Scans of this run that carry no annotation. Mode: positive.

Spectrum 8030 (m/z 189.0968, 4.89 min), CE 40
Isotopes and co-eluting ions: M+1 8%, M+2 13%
68.983=5405 / 69.984=619 / 86.993=9999 / 87.994=1196 / 105.003=7641 / 106.004=1019 / 123.014=452 / 129.040=320 / 147.050=3342 / 148.051=660 / 165.061=579

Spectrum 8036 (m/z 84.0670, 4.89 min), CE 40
53.003=380 / 56.050=322 / 56.058=342 / 63.023=4450 / 71.029=312 / 72.028=9999 / 81.034=413

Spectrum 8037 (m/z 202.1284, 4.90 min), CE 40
58.998=637 / 78.961=751 / 82.014=353 / 99.030=527 / 100.024=530 / 101.977=629 / 113.964=326 / 117.040=877 / 117.990=329 / 118.065=1031 / 118.991=435 / 119.055=471 / 119.073=985 / 119.988=1344 / 137.066=318 / 137.999=327 / 156.038=9999 / 157.040=679 / 157.071=415 / 179.989=340 / 191.991=421 / 192.988=446

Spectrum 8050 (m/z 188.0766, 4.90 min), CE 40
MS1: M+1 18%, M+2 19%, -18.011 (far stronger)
68.983=5468 / 86.993=9999 / 105.003=7592 / 110.009=431 / 118.065=479 / 123.014=533 / 128.019=1167 / 129.040=396 / 146.031=556 / 146.060=1083 / 147.050=4087 / 165.062=604

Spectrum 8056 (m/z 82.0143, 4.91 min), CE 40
55.055=928 / 62.024=5825 / 71.030=9999 / 82.014=1537

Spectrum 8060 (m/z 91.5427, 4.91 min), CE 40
56.965=1206 / 62.024=1486 / 65.039=3204 / 66.022=955 / 71.029=4680 / 72.938=1063 / 73.047=9999 / 80.036=1276 / 82.014=6737 / 83.015=1005

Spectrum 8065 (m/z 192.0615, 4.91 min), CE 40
57.071=731 / 64.976=686 / 68.982=3193 / 70.981=1117 / 82.014=2228 / 86.993=1459 / 88.990=1034 / 100.024=1600 / 110.009=3811 / 128.019=9999 / 129.019=1290 / 133.065=1316 / 134.822=926 / 146.028=1060 / 147.050=1531 / 149.940=833 / 170.066=2524 / 182.957=1667

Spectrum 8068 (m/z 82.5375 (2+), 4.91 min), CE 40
55.055=1183 / 62.024=5522 / 62.525=901 / 63.023=684 / 71.030=9999 / 71.530=1792 / 72.028=1307 / 100.025=1194

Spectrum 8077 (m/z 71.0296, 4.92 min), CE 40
53.003=308 / 55.055=2885 / 56.050=417 / 57.058=692 / 58.998=299 / 62.024=2942 / 62.524=516 / 71.030=9999

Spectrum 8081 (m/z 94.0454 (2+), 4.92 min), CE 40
62.024=5502 / 62.525=936 / 63.023=771 / 71.030=9999 / 71.530=1916 / 72.028=1485 / 82.014=915 / 100.024=863

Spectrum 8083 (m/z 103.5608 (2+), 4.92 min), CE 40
58.066=430 / 60.082=553 / 61.085=435 / 62.024=4223 / 62.525=902 / 63.023=574 / 71.030=9999 / 71.530=1675 / 72.028=1350 / 80.035=543 / 82.014=3069 / 82.537=547 / 83.016=460 / 84.012=311 / 95.049=431 / 100.025=3686 / 101.026=425 / 102.022=539 / 118.035=396

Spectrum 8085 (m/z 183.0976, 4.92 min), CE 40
56.943=720 / 58.998=698 / 72.937=476 / 77.039=610 / 82.014=1070 / 95.050=536 / 97.969=688 / 99.029=427 / 100.024=1267 / 101.977=376 / 105.034=9999 / 106.037=586 / 113.964=2571 / 117.040=1026 / 119.055=490 / 119.988=752 / 140.056=462 / 141.958=864 / 159.968=387 / 162.993=309

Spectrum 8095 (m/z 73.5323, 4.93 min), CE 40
55.055=775 / 56.050=307 / 62.024=4426 / 62.525=808 / 63.023=600 / 71.030=9999 / 71.530=1843 / 72.028=1170

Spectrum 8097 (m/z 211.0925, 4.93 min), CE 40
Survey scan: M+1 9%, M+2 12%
68.983=5527 / 69.984=821 / 70.066=907 / 82.014=2296 / 86.993=7255 / 87.993=807 / 100.024=1927 / 105.003=3847 / 110.009=3874 / 128.019=9999 / 129.019=1344 / 147.050=5483 / 165.061=979 / 170.065=1648 / 182.954=1228 / 192.944=1020

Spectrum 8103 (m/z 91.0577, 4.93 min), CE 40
56.965=2990 / 57.017=399 / 62.024=865 / 65.039=1235 / 66.022=351 / 71.030=2046 / 72.937=478 / 73.047=5102 / 80.036=539 / 82.014=3083 / 84.095=336 / 91.055=9999

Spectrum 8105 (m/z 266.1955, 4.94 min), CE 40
68.982=1625 / 86.993=1551 / 95.079=1251 / 96.086=6645 / 110.009=759 / 118.072=754 / 119.079=715 / 124.104=1067 / 125.113=659 / 128.019=995 / 137.090=1260 / 138.096=2228 / 156.997=726 / 165.085=1009 / 166.091=1604 / 173.979=1321 / 174.977=753 / 182.914=937 / 191.989=1086 / 192.986=1289 / 200.923=7255 / 201.151=818 / 201.925=1124 / 201.974=2326 / 202.157=863 / 202.971=1931 / 218.935=1010 / 218.983=1355 / 219.984=6049 / 220.190=9999 / 220.981=6230 / 221.193=1496 / 223.938=2951 / 242.964=2834 / 244.000=857 / 266.197=3813

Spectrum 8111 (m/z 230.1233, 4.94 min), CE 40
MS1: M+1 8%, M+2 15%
68.982=6601 / 82.014=1878 / 84.960=2032 / 86.098=1162 / 86.993=9203 / 105.003=5200 / 110.009=1991 / 128.020=4289 / 129.038=2340 / 147.050=9999 / 165.059=1653 / 170.066=1609 / 177.870=1136 / 190.986=1487 / 218.025=1074

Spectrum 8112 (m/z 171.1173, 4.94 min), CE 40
68.983=3195 / 69.983=6738 / 70.980=6650 / 82.014=788 / 83.015=1924 / 84.012=1821 / 86.993=4668 / 87.994=9999 / 88.990=9145 / 100.025=431 / 101.026=1562 / 102.022=1545 / 105.003=3354 / 106.004=7367 / 107.001=7314 / 110.009=592 / 111.010=2333 / 112.006=2004 / 124.015=502 / 124.105=1269 / 125.013=436 / 125.112=7455 / 126.116=542 / 128.019=1360 / 129.020=5683 / 130.017=5444 / 147.029=310 / 148.027=391 / 148.051=2276 / 149.048=1882 / 166.062=348 / 171.116=377

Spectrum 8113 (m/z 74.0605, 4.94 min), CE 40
62.024=4362 / 62.525=681 / 63.023=683 / 71.030=9999 / 71.530=1767 / 72.028=1603 / 74.060=7499

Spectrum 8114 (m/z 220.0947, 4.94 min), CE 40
58.954=2363 / 76.964=9999 / 80.071=1117 / 80.083=1468 / 94.974=1609 / 95.079=1588 / 96.086=5581 / 99.979=3126 / 117.990=5254 / 118.987=1163 / 136.000=2063 / 137.022=3860 / 155.032=4055 / 160.037=1077 / 173.976=876 / 174.976=956 / 178.048=1765 / 191.986=1578 / 192.986=3026 / 201.973=3443 / 202.971=3224 / 205.159=3922

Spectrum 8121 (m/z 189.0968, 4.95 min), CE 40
68.983=5537 / 69.983=618 / 86.993=9999 / 87.994=1268 / 105.003=7821 / 106.004=1012 / 123.013=509 / 129.040=354 / 147.050=3603 / 148.051=619 / 165.061=626

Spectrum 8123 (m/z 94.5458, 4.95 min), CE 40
62.024=5888 / 63.023=1083 / 71.030=9999 / 72.028=1947 / 80.035=309 / 82.014=1185

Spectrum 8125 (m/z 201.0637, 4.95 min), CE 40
58.954=1161 / 58.998=764 / 76.964=2289 / 94.974=359 / 98.977=766 / 99.029=401 / 99.980=2148 / 100.024=355 / 113.963=534 / 116.988=785 / 117.039=872 / 117.990=3659 / 118.065=1063 / 118.991=488 / 119.055=377 / 119.072=1075 / 120.076=406 / 126.972=323 / 134.999=682 / 136.000=1380 / 137.022=814 / 140.056=300 / 141.006=307 / 141.957=415 / 144.983=591 / 154.041=657 / 155.046=2842 / 156.038=9999 / 157.071=311 / 160.037=514 / 162.993=729 / 172.977=911 / 178.049=402 / 190.988=1976 / 191.989=504

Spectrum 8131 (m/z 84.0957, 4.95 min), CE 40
53.003=377 / 56.058=457 / 63.023=4514 / 72.028=9999

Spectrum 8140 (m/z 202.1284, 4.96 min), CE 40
58.998=694 / 60.951=378 / 77.965=327 / 78.961=715 / 99.029=453 / 100.024=435 / 101.978=815 / 117.040=864 / 117.989=410 / 118.065=905 / 118.990=436 / 119.055=550 / 119.073=951 / 119.988=1222 / 137.998=407 / 140.055=405 / 156.038=9999 / 157.041=732 / 157.071=375 / 179.990=302 / 191.989=470 / 192.986=338

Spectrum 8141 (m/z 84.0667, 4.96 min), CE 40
53.003=305 / 56.050=350 / 63.023=4055 / 72.028=9999 / 81.034=474

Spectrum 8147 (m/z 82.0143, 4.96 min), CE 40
55.055=940 / 62.024=5756 / 71.030=9999 / 80.035=320 / 82.014=1605

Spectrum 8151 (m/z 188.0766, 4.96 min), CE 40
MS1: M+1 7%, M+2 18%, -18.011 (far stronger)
68.983=5361 / 86.993=9999 / 105.003=7460 / 110.009=528 / 118.065=441 / 123.014=499 / 128.019=1106 / 129.040=388 / 146.031=452 / 146.060=931 / 147.050=3918 / 165.061=636

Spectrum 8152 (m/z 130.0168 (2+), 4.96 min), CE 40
60.040=1050 / 68.982=2106 / 69.983=2672 / 70.980=3363 / 72.937=998 / 82.014=1439 / 84.045=9396 / 84.081=3630 / 86.993=1194 / 87.994=1876 / 88.112=9999 / 88.990=3183 / 98.052=1619 / 100.025=1668 / 102.021=1240 / 103.054=1542 / 103.655=1019 / 106.005=1692 / 107.001=2167 / 107.058=2320 / 110.008=1296 / 128.019=2143 / 130.018=1202 / 216.266=1114

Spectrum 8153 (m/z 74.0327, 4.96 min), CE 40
62.024=4541 / 62.525=718 / 63.023=547 / 71.030=9999 / 71.530=1742 / 72.028=1399

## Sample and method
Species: Homo sapiens
Mass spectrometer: Thermo Q Exactive HF-X Orbitrap
Study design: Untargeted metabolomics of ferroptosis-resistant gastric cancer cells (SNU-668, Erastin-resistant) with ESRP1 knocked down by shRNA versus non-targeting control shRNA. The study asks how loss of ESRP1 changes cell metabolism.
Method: positive ion mode
Genotype: non-targeting control shRNA
Material: gastric cancer cells
Strain: SNU-668 Erastin-resistant
Sample: sample source: NC5
Dataset: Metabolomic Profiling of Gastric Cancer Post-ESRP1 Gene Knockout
